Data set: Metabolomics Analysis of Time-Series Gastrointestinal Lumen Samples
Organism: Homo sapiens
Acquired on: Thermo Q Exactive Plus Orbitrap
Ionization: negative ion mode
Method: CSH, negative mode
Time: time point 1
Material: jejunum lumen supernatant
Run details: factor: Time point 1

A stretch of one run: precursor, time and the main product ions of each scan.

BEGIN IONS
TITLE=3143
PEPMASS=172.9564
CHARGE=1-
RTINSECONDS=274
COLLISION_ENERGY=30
154.9457 100
172.9565 20
END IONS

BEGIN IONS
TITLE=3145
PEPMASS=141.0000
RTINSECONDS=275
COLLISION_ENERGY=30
96.6232 100
110.8520 95
112.0317 94
120.7298 95
END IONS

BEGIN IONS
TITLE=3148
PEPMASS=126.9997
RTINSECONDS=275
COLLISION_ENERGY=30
70.8030 100
88.9822 100
END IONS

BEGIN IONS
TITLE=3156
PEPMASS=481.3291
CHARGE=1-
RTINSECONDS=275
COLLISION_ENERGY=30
197.2434 100
351.2567 26
391.2320 31
420.8985 26
END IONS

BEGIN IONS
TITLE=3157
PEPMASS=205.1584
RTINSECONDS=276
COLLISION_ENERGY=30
84.1099 2
100.6622 1
143.8274 2
201.2661 3
201.2847 2
205.1584 100
END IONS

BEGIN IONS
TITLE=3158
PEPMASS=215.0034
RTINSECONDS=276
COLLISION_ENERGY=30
92.0489 3
93.0520 7
138.0378 3
142.9956 3
143.9987 9
147.0996 17
149.1151 37
154.9458 100
172.9568 17
196.9919 11
203.9503 2
END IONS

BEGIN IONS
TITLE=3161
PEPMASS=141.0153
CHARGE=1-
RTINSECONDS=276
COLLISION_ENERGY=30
72.4702 95
79.5321 100
121.7328 100
END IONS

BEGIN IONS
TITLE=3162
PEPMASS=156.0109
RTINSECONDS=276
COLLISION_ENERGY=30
78.9718 3
79.9794 3
92.0489 47
156.0109 100
END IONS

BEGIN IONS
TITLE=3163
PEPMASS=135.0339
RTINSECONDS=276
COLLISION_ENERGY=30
94.1439 100
118.8996 99
END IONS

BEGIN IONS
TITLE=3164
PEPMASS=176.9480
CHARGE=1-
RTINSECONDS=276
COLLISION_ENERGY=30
94.9792 8
156.9415 100
158.9374 10
174.9530 2
176.9483 19
END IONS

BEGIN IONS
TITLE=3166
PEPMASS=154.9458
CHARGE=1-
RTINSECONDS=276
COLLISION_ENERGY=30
72.9914 4
73.0200 1
154.9458 100
END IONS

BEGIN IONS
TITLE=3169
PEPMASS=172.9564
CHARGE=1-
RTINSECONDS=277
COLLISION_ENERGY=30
76.9684 2
154.9458 100
172.9564 20
END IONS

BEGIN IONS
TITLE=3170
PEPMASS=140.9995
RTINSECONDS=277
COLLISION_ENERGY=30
76.5266 100
116.2331 94
END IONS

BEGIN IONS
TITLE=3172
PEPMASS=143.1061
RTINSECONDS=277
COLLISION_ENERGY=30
82.0561 49
135.4142 57
143.1061 100
END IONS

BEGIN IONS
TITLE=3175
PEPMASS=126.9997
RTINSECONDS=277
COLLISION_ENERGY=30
78.3922 100
121.6490 97
END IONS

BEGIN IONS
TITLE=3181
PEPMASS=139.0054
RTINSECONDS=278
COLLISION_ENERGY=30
96.9585 100
128.0968 4
139.0054 23
END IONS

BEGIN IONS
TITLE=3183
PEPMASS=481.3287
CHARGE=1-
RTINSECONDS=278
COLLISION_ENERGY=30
78.8254 15
81.2207 15
166.4523 16
167.7583 16
197.2427 16
197.2636 100
END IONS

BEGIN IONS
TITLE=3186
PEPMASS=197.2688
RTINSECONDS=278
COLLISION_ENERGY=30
82.7548 45
93.3251 55
139.0050 73
154.9460 100
176.9286 57
END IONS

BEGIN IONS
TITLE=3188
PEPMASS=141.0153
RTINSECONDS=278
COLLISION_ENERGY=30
96.4333 95
112.3460 100
END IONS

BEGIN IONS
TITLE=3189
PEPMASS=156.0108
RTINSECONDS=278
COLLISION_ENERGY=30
78.9718 3
79.9795 3
92.0489 46
156.0108 100
END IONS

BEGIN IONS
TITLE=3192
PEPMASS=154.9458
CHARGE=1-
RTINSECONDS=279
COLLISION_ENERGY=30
72.9914 5
92.5297 1
154.9458 100
END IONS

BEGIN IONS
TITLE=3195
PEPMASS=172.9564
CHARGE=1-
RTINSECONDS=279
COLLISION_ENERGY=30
154.9457 100
172.9564 21
END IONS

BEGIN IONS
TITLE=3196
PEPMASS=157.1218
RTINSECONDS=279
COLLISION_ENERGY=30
75.0070 4
92.0486 4
93.0526 9
98.9375 7
113.9247 64
157.1218 100
END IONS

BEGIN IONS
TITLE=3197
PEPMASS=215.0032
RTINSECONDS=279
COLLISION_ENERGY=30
92.0485 3
93.0521 8
97.9957 2
139.0413 3
143.9987 4
147.0994 18
149.1152 37
154.9458 100
158.0058 3
159.0099 3
172.9564 17
196.9919 11
END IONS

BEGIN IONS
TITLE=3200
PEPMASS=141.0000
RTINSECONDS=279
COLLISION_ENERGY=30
80.5945 93
101.5441 97
102.9204 100
109.0213 98
END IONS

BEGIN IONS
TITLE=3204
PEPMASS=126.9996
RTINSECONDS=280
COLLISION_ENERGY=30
92.9207 84
104.6070 82
114.2830 92
121.7591 100
END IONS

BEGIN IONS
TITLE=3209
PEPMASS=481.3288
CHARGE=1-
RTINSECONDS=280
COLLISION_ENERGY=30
108.8576 23
199.4984 100
262.9279 31
END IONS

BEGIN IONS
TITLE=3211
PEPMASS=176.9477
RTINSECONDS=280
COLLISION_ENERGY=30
94.9791 9
156.9414 100
158.9377 9
176.9480 19
END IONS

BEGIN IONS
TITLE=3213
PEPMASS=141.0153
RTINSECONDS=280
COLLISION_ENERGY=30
83.4824 77
83.9589 100
84.7602 83
116.9811 78
122.1943 75
END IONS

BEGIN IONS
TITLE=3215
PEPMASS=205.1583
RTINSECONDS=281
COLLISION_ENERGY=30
71.2484 1
75.7807 1
114.7696 1
123.0098 2
205.1584 100
END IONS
